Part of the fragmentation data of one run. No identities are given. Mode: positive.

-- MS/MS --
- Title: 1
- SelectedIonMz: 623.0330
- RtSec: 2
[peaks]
329.9555|12; 331.9536|15; 352.9416|12; 353.9540|16; 373.9587|11
375.9687|12; 393.9742|37; 415.9800|23; 475.9906|35; 477.9858|50
540.0052|81; 541.0026|12; 558.0196|31; 623.0294|100

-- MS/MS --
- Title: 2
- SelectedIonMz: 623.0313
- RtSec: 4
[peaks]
186.9636|11; 208.9647|11; 351.9575|17; 354.9332|12; 393.9687|28
413.9761|15; 415.9671|21; 435.9904|12; 455.9829|22; 475.9931|28
477.9918|22; 540.0042|67; 558.0164|17; 623.0337|100

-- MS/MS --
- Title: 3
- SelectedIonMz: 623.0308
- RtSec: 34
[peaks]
285.9478|12; 311.9446|13; 331.9566|15; 351.9600|19; 374.4631|13
393.9745|14; 413.9761|14; 415.9699|26; 455.9908|17; 475.9905|23
477.9909|44; 540.0027|100; 558.0166|27; 623.0311|95

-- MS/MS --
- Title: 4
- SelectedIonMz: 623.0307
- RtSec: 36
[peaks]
125.9900|19; 247.9393|13; 289.9516|13; 351.9525|15; 391.9733|12
393.9709|21; 413.9768|16; 455.9892|34; 475.9985|13; 477.9883|25
540.0058|72; 541.0075|16; 558.0170|30; 623.0323|100

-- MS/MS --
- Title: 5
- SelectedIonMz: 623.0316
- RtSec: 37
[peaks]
136.0607|17; 204.9687|16; 254.9345|11; 310.9972|12; 393.9707|36
413.9709|22; 415.9706|11; 434.9745|12; 455.9922|22; 475.9907|25
477.9945|26; 540.0057|100; 558.0140|36; 623.0317|74

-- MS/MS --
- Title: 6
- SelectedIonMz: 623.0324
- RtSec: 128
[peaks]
289.9510|19; 331.9507|28; 352.0448|14; 393.9703|24; 413.9726|18
414.9742|18; 455.9853|29; 477.9861|47; 478.9902|18; 540.0059|100
541.0124|28; 558.0093|48; 559.0239|37; 623.0317|100

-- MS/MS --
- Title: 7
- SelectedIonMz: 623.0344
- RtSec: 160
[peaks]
268.1301|20; 269.9338|16; 333.9466|18; 393.9651|29; 413.9742|39
455.9880|16; 456.2142|22; 475.9913|26; 477.9896|22; 478.9892|20
540.0098|72; 541.0178|19; 558.0168|27; 623.0306|100

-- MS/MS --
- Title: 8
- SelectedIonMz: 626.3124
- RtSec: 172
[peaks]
86.0612|21; 171.0775|48; 173.1084|19; 187.1071|27; 189.0872|33
215.1507|18; 286.1390|100; 397.1220|19; 456.2072|64; 457.2110|27
541.0071|35; 623.0305|36; 624.0259|28; 624.3347|25

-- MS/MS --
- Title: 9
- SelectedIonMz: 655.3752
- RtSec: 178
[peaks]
140.1769|17; 146.9092|15; 201.0838|16; 244.1445|19; 259.0965|17
269.1273|37; 310.0845|15; 341.2075|25; 368.1922|20; 371.1857|15
411.2126|15; 457.2402|100; 458.2457|18; 655.3821|15

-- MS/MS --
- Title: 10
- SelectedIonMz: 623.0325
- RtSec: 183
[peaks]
185.1752|15; 232.1158|15; 291.9388|16; 313.1831|16; 413.9764|19
415.9731|16; 455.9898|21; 475.9916|46; 477.1993|23; 477.9853|29
540.0035|100; 558.0138|31; 585.3792|17; 623.0362|95

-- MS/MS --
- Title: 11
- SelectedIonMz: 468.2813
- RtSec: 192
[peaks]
85.0811|22; 86.1000|23; 110.0713|24; 155.0844|36; 182.1016|23
222.1222|24; 249.0872|22; 252.0734|22; 254.1519|100; 264.1540|22
273.1694|23; 302.0962|32; 315.6928|24; 353.2115|27

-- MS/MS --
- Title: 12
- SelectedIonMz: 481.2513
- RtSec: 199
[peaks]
84.0448|12; 115.0888|15; 129.1042|19; 138.0973|14; 139.0366|26
159.0905|13; 179.1152|12; 184.0411|13; 203.0792|14; 217.0892|13
252.1217|100; 253.1254|18; 276.0818|12; 295.1714|14

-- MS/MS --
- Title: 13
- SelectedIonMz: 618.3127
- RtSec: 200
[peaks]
98.9472|11; 199.1100|21; 227.1013|100; 228.1054|44; 249.1633|17
263.1363|16; 277.1551|12; 288.1541|11; 342.1635|64; 343.1759|15
393.9749|15; 457.9893|14; 477.9906|24; 540.0071|17

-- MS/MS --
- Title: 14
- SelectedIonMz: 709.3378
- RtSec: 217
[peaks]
187.1060|24; 188.1734|14; 237.1273|14; 243.1324|36; 253.1142|19
308.0923|14; 344.1476|25; 358.1602|100; 359.1618|25; 402.2687|14
428.2316|14; 429.2342|30; 445.2059|14; 457.2300|49

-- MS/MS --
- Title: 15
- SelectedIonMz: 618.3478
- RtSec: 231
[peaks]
157.1008|32; 227.1757|43; 245.1142|57; 269.9331|48; 289.9431|40
329.9554|38; 331.9533|38; 351.9617|37; 393.9704|39; 415.9760|38
475.9971|45; 477.9927|66; 540.0094|100; 558.0233|45

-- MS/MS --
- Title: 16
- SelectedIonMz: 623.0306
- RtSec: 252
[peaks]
248.9867|19; 331.9474|15; 351.3735|14; 415.9737|17; 455.9926|23
457.9828|16; 475.9949|17; 477.9894|36; 478.9696|13; 540.0053|100
541.0081|19; 558.0172|25; 559.0132|16; 623.0300|74

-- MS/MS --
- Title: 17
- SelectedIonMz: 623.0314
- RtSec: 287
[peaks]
208.1641|14; 226.0057|13; 351.9567|18; 360.1321|14; 393.9717|15
444.2439|16; 455.9877|21; 475.9863|26; 477.9919|34; 478.9965|18
540.0056|71; 541.0109|17; 558.0186|21; 623.0322|100

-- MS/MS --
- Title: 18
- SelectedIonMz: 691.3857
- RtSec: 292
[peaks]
187.0579|4; 211.1288|23; 357.1884|100; 358.1909|21; 359.2010|6
379.1785|5

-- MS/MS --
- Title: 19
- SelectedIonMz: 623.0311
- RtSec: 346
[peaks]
212.9173|20; 264.2646|25; 282.2792|52; 331.9521|33; 351.9609|21
393.9761|20; 475.9926|22; 477.9890|36; 540.0024|56; 558.0129|44
619.4114|19; 620.4105|21; 621.4171|19; 623.0309|100

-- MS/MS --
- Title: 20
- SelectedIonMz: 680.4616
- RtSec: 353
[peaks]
184.9778|17; 199.0819|20; 215.0984|18; 226.1820|17; 398.8950|29
410.2419|20; 437.1908|29; 439.2054|20; 606.3016|20; 610.2433|17
611.4224|18; 621.7138|18; 622.0248|18; 680.4625|100

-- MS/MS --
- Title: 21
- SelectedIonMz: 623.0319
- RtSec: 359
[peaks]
184.0489|18; 201.0866|17; 296.1108|18; 311.0478|21; 393.9733|26
395.9665|23; 475.9865|27; 477.9945|26; 478.9909|30; 540.0099|97
558.0230|19; 559.0142|20; 620.9850|19; 623.0328|100

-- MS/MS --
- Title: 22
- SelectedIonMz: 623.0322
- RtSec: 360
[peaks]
159.1277|18; 247.9302|26; 249.1623|18; 254.9343|18; 268.9995|19
272.9589|18; 415.9768|36; 455.9845|21; 475.9932|23; 477.9887|32
540.0063|100; 558.0158|53; 559.0170|19; 623.0305|90

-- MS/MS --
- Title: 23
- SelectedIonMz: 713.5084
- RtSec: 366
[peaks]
280.2636|8; 282.2779|23; 283.2825|10; 297.2898|9; 299.3053|100
300.3071|20; 437.1855|6

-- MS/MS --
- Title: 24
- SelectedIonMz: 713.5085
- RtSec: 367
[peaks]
280.2628|7; 282.2796|32; 283.2795|9; 299.3059|100; 300.3084|26
437.1937|5

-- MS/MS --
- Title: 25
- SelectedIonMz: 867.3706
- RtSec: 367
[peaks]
120.0870|4; 344.9419|4; 437.1953|14; 438.2036|5; 453.1677|100
453.2224|14; 453.2928|7; 454.1696|19; 454.3514|4; 455.1651|13
456.1622|6; 456.3748|4; 605.5472|4; 651.2292|4

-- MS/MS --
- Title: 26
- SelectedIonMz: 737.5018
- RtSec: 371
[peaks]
147.1187|15; 191.9553|16; 216.1315|14; 233.1769|14; 292.2194|14
323.3060|23; 325.3089|14; 437.1920|100; 437.2467|15; 437.2983|14
438.1992|61; 446.7820|14; 528.9642|14; 737.5031|100

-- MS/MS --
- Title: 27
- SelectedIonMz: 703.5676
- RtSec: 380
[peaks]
115.0353|9; 125.0013|10; 141.1033|9; 184.0725|100; 184.1055|10
247.2365|9; 258.8502|9; 327.2184|9; 334.2751|9; 359.9434|9
382.2583|8; 412.1524|10; 438.1893|11; 449.2098|10

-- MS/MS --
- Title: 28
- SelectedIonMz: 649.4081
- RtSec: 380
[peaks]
111.0830|10; 232.1854|9; 269.2606|10; 287.1762|10; 309.2996|13
325.2580|11; 325.3235|100; 326.3193|26; 355.1135|12; 365.2236|9
413.2751|9; 509.9683|11; 573.8743|11; 649.4122|18

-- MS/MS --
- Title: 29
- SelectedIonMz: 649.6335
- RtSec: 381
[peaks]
210.1246|11; 244.1612|11; 247.0771|10; 308.3013|15; 309.0425|11
309.3021|16; 324.2191|11; 325.3207|100; 326.3240|13; 329.1774|11
333.2001|10; 364.2935|12; 519.3119|12; 539.1303|11

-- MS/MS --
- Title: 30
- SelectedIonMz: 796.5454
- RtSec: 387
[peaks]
120.0872|78; 184.0771|100; 202.0267|64; 204.0860|69; 227.1788|88
277.2621|78; 286.9879|71; 367.1451|69; 439.2016|65; 453.3107|69
515.2165|74; 529.7838|76; 622.2795|73; 687.0210|67

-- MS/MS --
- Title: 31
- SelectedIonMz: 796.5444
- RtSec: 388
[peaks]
131.0847|20; 191.0230|19; 205.1293|23; 318.2978|22; 431.2618|29
440.7857|22; 447.1858|19; 466.2506|22; 537.2536|18; 617.2955|21
626.4413|20; 793.0331|23; 794.6741|20; 796.5480|100

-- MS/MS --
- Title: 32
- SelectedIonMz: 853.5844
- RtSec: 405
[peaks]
118.0959|13; 127.0919|22; 137.0039|14; 175.1367|14; 186.0773|13
319.9849|13; 408.1835|12; 412.3508|12; 550.3680|17; 572.0193|17
718.9426|13; 728.5150|15; 762.1435|13; 853.5880|100

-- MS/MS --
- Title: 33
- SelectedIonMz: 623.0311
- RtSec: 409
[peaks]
103.0039|20; 115.0866|21; 125.9945|24; 291.9390|19; 327.3351|26
328.9432|19; 413.9793|30; 415.9700|46; 455.9952|34; 477.9825|32
540.0038|89; 540.9992|29; 558.0201|32; 623.0358|100

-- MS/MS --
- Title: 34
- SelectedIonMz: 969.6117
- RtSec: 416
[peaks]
111.0431|9; 136.0582|11; 319.2226|23; 379.8832|9; 391.0920|9
544.3602|10; 605.5523|9; 660.0246|9; 673.3742|100; 674.3772|31
675.3938|10; 676.3852|9; 933.0236|9; 966.6377|10

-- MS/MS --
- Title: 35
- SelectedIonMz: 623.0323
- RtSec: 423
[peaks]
290.9281|18; 330.0262|18; 331.9528|28; 360.3364|19; 404.4573|18
413.9736|23; 415.9701|23; 455.9853|22; 475.9948|30; 477.9882|50
540.0054|72; 558.0135|35; 558.0552|19; 623.0308|100

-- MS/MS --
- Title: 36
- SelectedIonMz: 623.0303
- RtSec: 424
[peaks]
103.9867|18; 129.1009|19; 184.0723|20; 327.3318|32; 328.2224|19
393.9694|35; 413.9718|23; 415.9767|27; 475.9946|30; 477.9914|19
540.0035|100; 540.9976|32; 558.0094|43; 623.0328|93

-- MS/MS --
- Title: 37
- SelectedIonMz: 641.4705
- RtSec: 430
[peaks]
115.0481|8; 122.1017|8; 193.8548|10; 209.0827|8; 247.1552|10
267.0892|8; 322.2285|8; 326.7905|10; 340.2018|8; 341.2071|27
343.2216|100; 344.2220|16; 345.2407|12; 518.2659|9

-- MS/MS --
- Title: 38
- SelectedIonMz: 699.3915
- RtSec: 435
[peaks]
81.0719|10; 184.0748|48; 211.1315|23; 292.8398|9; 315.1027|27
316.1115|11; 317.2215|9; 399.3478|10; 407.2800|31; 503.2445|17
553.3417|14; 605.5473|11; 663.4567|10; 699.3940|100

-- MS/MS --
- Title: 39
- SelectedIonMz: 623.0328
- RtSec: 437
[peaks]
173.0197|17; 231.0572|17; 264.2633|17; 295.2020|18; 321.2386|41
322.2464|21; 393.9710|23; 413.9719|18; 455.9829|34; 475.9867|26
477.9894|36; 540.0103|51; 558.0141|20; 623.0242|100

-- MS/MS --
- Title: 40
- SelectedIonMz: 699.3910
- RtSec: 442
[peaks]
166.0598|9; 184.0725|100; 237.1487|10; 265.2697|9; 336.1892|10
368.3222|9; 375.2905|9; 402.1647|14; 403.1637|13; 407.2751|13
424.3355|9; 437.2823|9; 490.3414|9; 699.3937|28

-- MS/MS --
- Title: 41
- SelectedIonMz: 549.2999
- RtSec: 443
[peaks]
117.9575|15; 123.1208|15; 138.1321|16; 147.0827|17; 149.0128|17
189.0170|17; 215.1128|18; 233.1107|30; 244.1300|15; 252.1301|15
306.2111|15; 322.2284|14; 379.1700|100; 380.1732|44

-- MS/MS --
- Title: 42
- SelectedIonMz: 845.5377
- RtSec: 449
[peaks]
184.0762|62; 193.0807|12; 314.2711|11; 319.2219|13; 379.0588|11
379.1685|19; 549.3014|100; 550.3045|25; 552.3090|23; 564.3336|11
661.6736|11; 662.6528|11; 663.7124|11; 807.9902|14

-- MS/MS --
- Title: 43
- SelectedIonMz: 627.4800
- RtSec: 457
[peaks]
97.0659|10; 115.0909|12; 169.1121|13; 197.0817|10; 207.1387|10
225.8445|12; 323.2560|24; 324.2553|15; 325.2343|100; 325.2942|10
326.2390|30; 338.1865|12; 352.2938|10; 369.3090|15

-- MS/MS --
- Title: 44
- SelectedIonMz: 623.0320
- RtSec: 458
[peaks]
205.0526|13; 209.1232|12; 282.2793|21; 319.2264|51; 320.2255|24
321.2411|23; 323.2538|65; 325.2349|16; 327.2331|14; 378.2313|13
559.3862|13; 581.2509|14; 619.4486|13; 623.0309|100

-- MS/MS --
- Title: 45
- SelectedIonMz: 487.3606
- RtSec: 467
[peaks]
115.0780|11; 137.1131|11; 187.0219|10; 209.1001|12; 221.1342|12
256.2630|9; 264.2737|12; 325.2796|12; 355.2110|15; 367.1980|10
367.2742|9; 369.2464|10; 373.2296|12; 487.3600|100

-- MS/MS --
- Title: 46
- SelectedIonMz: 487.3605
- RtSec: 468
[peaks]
104.0739|11; 109.1016|11; 120.0436|11; 134.0969|11; 187.1687|12
192.1896|9; 197.1094|14; 242.2794|10; 295.2256|10; 322.3428|11
425.2987|11; 441.3701|9; 485.3104|13; 487.3586|100

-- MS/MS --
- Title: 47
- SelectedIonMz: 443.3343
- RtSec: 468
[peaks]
93.0695|13; 123.1187|14; 144.0919|14; 150.0289|14; 175.1124|16
184.1271|15; 280.1656|13; 283.2606|13; 304.6930|14; 340.3171|20
341.3428|13; 347.8724|13; 408.2673|13; 443.3324|100

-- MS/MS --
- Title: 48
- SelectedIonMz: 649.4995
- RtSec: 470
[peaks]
219.0846|5; 238.1511|5; 266.8231|5; 319.2253|9; 321.2407|100
321.2846|10; 322.2445|32; 322.2811|11; 323.2457|8; 326.3202|5
349.2784|5; 351.2487|27; 352.2459|6; 354.2506|5

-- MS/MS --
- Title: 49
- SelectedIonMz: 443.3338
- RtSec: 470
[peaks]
95.0843|12; 142.9465|12; 147.0563|14; 216.1200|13; 217.1938|13
220.1362|16; 283.2611|48; 284.2655|22; 297.2066|14; 340.3265|32
341.3273|13; 366.3216|12; 426.3162|13; 443.3351|100

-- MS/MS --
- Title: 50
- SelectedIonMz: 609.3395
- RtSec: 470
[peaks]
100.1153|10; 114.0929|10; 185.0916|8; 200.1072|8; 236.2471|8
290.1419|7; 311.2516|8; 312.1431|10; 323.1574|8; 330.1271|8
339.2183|9; 348.2882|11; 468.3696|8; 609.3427|100

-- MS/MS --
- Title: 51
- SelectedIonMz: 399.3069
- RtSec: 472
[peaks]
96.0813|15; 124.9985|15; 125.0629|17; 136.9270|15; 137.0526|16
145.1007|16; 149.1367|18; 161.0293|19; 167.0863|15; 175.1230|18
187.1498|16; 190.1010|16; 333.2838|16; 399.3083|100

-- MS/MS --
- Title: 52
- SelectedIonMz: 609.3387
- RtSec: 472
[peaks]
190.1668|13; 211.0709|15; 214.0734|13; 237.1705|13; 279.2283|13
281.2482|13; 282.1724|14; 311.2598|19; 312.1147|13; 321.2393|14
346.1322|13; 490.3465|13; 527.7493|13; 609.3383|100

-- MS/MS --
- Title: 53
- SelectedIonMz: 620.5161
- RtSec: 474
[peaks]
137.0968|7; 184.0732|11; 274.9828|8; 290.2118|12; 321.2395|100
322.2395|26; 322.2679|17; 333.9500|10; 351.2504|18; 413.9772|10
455.9929|9; 475.9904|8; 477.9916|11; 540.0034|36

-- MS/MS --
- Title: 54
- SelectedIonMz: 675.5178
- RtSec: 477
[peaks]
86.0982|8; 175.1546|6; 299.1771|6; 321.2398|100; 322.2395|30
323.2458|7; 334.0064|6; 351.2500|13; 352.3024|6; 375.2512|6
376.2460|10; 377.2661|47; 378.2675|16; 614.3803|9

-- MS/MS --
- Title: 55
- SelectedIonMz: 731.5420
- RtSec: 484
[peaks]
184.0727|33; 377.2654|100; 378.2693|36; 379.2721|12

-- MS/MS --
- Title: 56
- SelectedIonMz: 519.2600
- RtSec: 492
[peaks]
95.0475|8; 133.0929|7; 136.0538|8; 170.0310|7; 241.0497|9
252.2661|7; 264.2642|7; 307.1098|7; 331.1968|7; 360.3435|7
363.1673|13; 499.3007|7; 516.3630|7; 519.2603|100

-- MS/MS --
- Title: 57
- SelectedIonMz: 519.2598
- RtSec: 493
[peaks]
109.1036|6; 207.0126|8; 239.1767|7; 256.2598|7; 275.2596|7
308.1116|6; 331.1279|6; 334.1552|6; 340.2914|5; 364.1735|9
369.3609|5; 419.3264|5; 482.2716|6; 519.2591|100

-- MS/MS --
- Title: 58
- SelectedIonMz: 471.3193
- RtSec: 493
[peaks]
115.0524|13; 128.0482|12; 147.1183|21; 169.1093|12; 174.0565|13
175.0583|21; 185.0815|12; 202.1197|14; 251.0448|100; 292.2038|12
306.3156|11; 307.1094|69; 363.1715|44; 469.3892|11

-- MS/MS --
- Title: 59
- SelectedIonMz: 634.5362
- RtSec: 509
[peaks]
81.0737|8; 125.1296|8; 225.0475|9; 277.2107|9; 304.2596|38
305.2657|16; 307.2238|10; 322.9964|8; 333.9861|9; 353.2254|15
353.2663|100; 354.2670|19; 357.1963|14; 380.2054|8

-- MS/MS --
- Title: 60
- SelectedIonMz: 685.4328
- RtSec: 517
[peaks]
97.0658|12; 155.0643|12; 206.1185|12; 219.0463|13; 235.2061|12
253.1667|12; 281.0681|11; 286.1767|12; 325.2067|15; 330.2768|12
341.1942|12; 443.2348|12; 682.4136|14; 685.4352|100

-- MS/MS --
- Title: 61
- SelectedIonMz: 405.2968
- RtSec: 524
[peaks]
95.0857|42; 103.0534|48; 107.0823|42; 109.1030|47; 121.0646|66
122.0655|73; 125.0007|50; 144.0943|48; 177.1282|42; 182.0832|100
184.0726|65; 264.2676|46; 310.2982|41; 324.2694|46

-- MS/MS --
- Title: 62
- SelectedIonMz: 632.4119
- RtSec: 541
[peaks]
109.1057|11; 155.0112|10; 277.2076|10; 311.1181|15; 333.9901|13
349.2048|9; 460.2665|11; 520.2847|25; 572.3938|30; 573.3948|9
629.3952|11; 629.4553|13; 630.4140|21; 632.4100|100

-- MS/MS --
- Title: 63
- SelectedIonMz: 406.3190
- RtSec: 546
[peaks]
77.0353|60; 95.0842|97; 97.0991|53; 104.0738|50; 105.0676|48
124.0904|51; 142.0470|52; 184.0685|100; 220.1420|60; 222.1165|52
255.2107|50; 260.2400|50; 361.3174|50; 373.2448|50

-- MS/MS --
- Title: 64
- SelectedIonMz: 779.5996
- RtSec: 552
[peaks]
184.0730|68; 197.9653|10; 381.2962|18; 382.3000|5; 421.2928|100
422.2955|29; 423.2967|4

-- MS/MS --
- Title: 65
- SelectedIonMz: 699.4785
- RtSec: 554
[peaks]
117.0890|15; 184.0723|100; 186.1208|22; 215.1476|20; 273.1889|11
283.1780|11; 302.2065|12; 341.1975|11; 439.3550|11; 561.4794|22
563.5023|16; 603.5449|11; 679.4545|11; 697.4117|14

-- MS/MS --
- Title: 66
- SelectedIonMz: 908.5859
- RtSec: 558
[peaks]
144.0694|18; 162.0771|42; 163.0790|14; 247.1661|21; 264.0023|15
264.2576|15; 286.9825|14; 305.9825|14; 339.2878|17; 575.5036|100
575.6043|20; 576.5078|29; 577.5125|58; 578.5146|22

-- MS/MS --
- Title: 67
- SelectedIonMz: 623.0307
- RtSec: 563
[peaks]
184.0714|17; 203.1752|15; 251.1811|18; 264.2675|100; 264.8201|15
282.2840|33; 321.1911|18; 340.1792|22; 369.3075|18; 452.3119|18
586.5919|15; 604.5916|21; 621.3982|16; 623.0282|74

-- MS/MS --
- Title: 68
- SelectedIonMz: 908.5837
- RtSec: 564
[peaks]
111.0830|12; 111.1186|14; 162.0770|65; 198.8660|12; 223.9662|12
247.1682|15; 260.1664|12; 313.2729|26; 334.0857|12; 575.5007|100
576.5031|66; 577.5223|40; 578.5076|15; 908.5955|17

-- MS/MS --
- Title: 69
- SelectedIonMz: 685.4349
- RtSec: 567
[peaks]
109.1038|6; 160.1176|8; 181.9463|6; 191.1715|6; 229.1456|7
241.0467|6; 337.2842|11; 355.1739|6; 495.2608|9; 495.4087|6
496.2698|7; 585.4810|6; 683.4402|7; 685.4346|100

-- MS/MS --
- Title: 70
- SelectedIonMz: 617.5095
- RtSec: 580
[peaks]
144.0775|25; 175.1150|23; 273.1890|26; 317.1850|37; 335.2227|28
339.2470|34; 361.3514|28; 455.9821|27; 505.3013|29; 540.0021|65
586.5050|24; 615.4431|26; 615.5789|35; 617.5097|100

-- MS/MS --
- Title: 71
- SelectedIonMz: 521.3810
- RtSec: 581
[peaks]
83.0888|9; 89.0633|8; 92.0539|9; 213.1639|8; 229.0610|9
231.2292|8; 235.0963|8; 244.1083|9; 258.1279|9; 311.2933|10
330.0833|9; 350.2492|8; 519.3671|14; 521.3807|100

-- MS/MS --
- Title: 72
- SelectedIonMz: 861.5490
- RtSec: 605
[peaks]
415.1762|100; 416.1776|21; 471.2368|73; 472.2410|18; 527.3000|84
528.3030|40; 563.2291|22; 581.2372|32; 582.2416|20; 619.2890|12
637.2974|20; 675.3489|14; 676.3555|16; 731.4097|15

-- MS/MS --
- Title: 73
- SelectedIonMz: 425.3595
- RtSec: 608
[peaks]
117.0655|3; 121.0651|3; 135.1187|3; 139.1082|3; 144.0800|3
181.9515|4; 186.9948|3; 204.1427|3; 226.0954|3; 289.2856|3
322.2359|4; 406.3378|4; 423.3457|4; 425.3588|100

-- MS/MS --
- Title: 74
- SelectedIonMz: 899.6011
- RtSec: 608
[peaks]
115.0802|10; 133.0883|12; 219.1720|14; 220.1758|21; 229.1424|12
231.0843|10; 233.1741|12; 252.1619|10; 255.1537|11; 259.1703|10
267.1479|11; 339.1082|10; 780.5546|10; 899.5999|100

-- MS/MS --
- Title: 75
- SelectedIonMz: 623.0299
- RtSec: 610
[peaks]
264.2657|100; 265.2726|17; 276.1940|14; 282.2796|34; 284.2901|14
392.0177|13; 402.2571|14; 455.9814|15; 475.9925|25; 477.9867|19
540.0091|52; 585.3413|13; 620.3714|17; 623.0307|46

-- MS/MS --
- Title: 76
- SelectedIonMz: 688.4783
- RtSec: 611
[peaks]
191.0670|14; 205.0816|14; 215.1648|16; 251.0889|21; 276.1576|15
308.1527|14; 308.1869|15; 341.3020|20; 549.4808|22; 576.3380|13
629.4606|14; 685.4359|17; 686.4577|29; 688.4757|100

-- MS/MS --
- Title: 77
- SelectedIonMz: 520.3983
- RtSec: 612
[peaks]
121.0988|20; 149.0994|26; 190.1243|21; 208.1378|12; 219.9062|12
232.1341|17; 250.1430|100; 251.1495|22; 278.1375|20; 296.1489|15
403.3139|12; 408.2707|21; 518.4064|13; 520.3933|31

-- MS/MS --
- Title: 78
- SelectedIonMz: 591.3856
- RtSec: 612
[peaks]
167.0708|23; 211.0607|24; 213.0757|30; 264.2717|22; 307.1150|19
309.3188|18; 310.3149|24; 327.3390|30; 418.2308|25; 479.2609|35
481.2827|23; 588.4232|16; 588.5520|32; 591.3830|100

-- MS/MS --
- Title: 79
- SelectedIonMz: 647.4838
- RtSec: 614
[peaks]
104.0252|15; 127.1119|15; 163.1500|15; 237.8106|16; 252.2753|42
262.2520|34; 264.2668|96; 265.2718|34; 282.2779|18; 313.2686|17
631.6146|14; 632.6335|19; 645.4834|15; 647.4810|100

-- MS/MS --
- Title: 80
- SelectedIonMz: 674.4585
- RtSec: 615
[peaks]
107.0907|43; 206.1499|36; 237.1087|46; 246.1782|34; 264.2683|37
293.1708|48; 295.1438|34; 335.2229|80; 575.5027|43; 577.5109|63
627.4767|40; 671.4857|100; 672.6335|39; 674.4567|68

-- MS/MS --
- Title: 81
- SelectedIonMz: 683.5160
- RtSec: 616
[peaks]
99.0797|17; 141.1672|17; 199.0567|17; 218.1588|16; 251.0896|26
262.1412|17; 269.1010|17; 272.1298|20; 288.1242|29; 290.1379|22
291.1372|21; 308.1484|100; 309.1455|28; 626.4310|17

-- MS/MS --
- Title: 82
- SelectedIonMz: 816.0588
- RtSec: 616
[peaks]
117.0915|27; 184.0725|100; 185.0743|14; 186.1255|18; 244.1640|14
616.5950|13; 617.6120|15; 634.6108|20; 673.6222|14; 796.6623|21
797.6658|15; 798.6618|15; 811.5891|12; 814.5468|12

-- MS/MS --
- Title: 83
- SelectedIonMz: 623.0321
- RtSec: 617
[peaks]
130.8551|21; 264.2670|100; 282.2799|41; 393.9749|25; 413.9963|23
457.9830|39; 475.9906|22; 477.9889|22; 478.0905|20; 540.0056|98
558.0121|24; 621.4291|34; 621.4931|19; 623.0329|62

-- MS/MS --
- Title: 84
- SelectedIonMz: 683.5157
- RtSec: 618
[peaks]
87.0445|25; 244.1326|38; 245.1408|24; 269.1010|28; 290.1364|30
291.1433|29; 308.1508|100; 340.2110|23; 364.2085|31; 462.1992|36
519.3611|37; 628.4562|29; 664.4557|26; 683.5056|37

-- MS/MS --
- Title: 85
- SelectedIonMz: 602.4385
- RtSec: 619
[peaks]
225.0775|8; 227.0913|5; 252.2757|5; 269.1655|5; 322.1325|5
378.1881|5; 488.2897|16; 489.2975|7; 490.3108|20; 491.3211|8
545.3770|7; 600.4229|32; 600.5253|5; 602.4377|100

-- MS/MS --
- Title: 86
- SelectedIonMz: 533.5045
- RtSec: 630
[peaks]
109.1202|5; 253.0431|5; 254.2516|5; 264.2606|5; 280.2604|5
281.2947|24; 281.3345|5; 282.2786|100; 299.3018|34; 307.1126|5
308.2912|12; 325.3240|4; 327.3350|6; 531.4879|6

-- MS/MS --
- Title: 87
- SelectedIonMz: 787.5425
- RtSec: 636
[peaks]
87.0451|11; 176.7947|11; 184.0730|100; 185.0752|11; 264.2749|19
293.0983|15; 301.1573|10; 605.5518|11; 617.5128|23; 649.5131|9
784.5777|11; 785.5869|13; 786.0287|13; 787.5432|42

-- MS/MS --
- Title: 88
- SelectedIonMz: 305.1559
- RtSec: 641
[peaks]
91.0553|16; 113.1117|12; 134.0600|12; 146.0640|15; 147.0669|33
162.0498|11; 175.0634|100; 176.0677|22; 188.0750|24; 189.0744|20
202.0818|36; 230.1151|12; 285.3128|12; 305.1591|12

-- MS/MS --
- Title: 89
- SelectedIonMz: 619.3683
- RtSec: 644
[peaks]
169.9585|14; 264.2687|66; 265.2670|14; 282.2751|21; 291.9494|15
352.0340|13; 373.2223|15; 393.9705|14; 394.0151|15; 416.0403|16
475.9925|16; 477.9992|24; 540.0112|48; 619.3703|100

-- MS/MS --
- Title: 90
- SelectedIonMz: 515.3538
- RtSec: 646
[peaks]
95.0882|18; 146.1562|16; 201.8797|14; 256.2630|18; 258.1441|14
267.2130|16; 318.7910|26; 381.8080|15; 385.3312|15; 473.2779|18
512.3192|17; 513.3320|20; 513.3950|15; 515.3533|100

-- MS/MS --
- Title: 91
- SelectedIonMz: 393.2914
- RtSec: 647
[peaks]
90.9608|9; 134.0977|13; 171.0878|10; 183.0663|10; 190.1232|10
207.0923|17; 210.1221|11; 219.1232|12; 221.1071|11; 251.0430|10
337.1897|10; 351.1994|10; 375.2736|16; 393.2898|100

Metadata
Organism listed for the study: Homo sapiens
MS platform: maXis
Preparation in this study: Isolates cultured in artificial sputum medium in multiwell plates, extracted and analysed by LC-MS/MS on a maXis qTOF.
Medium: artificial sputum medium
Material: culture
Data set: CF Strains ASM Media
Repository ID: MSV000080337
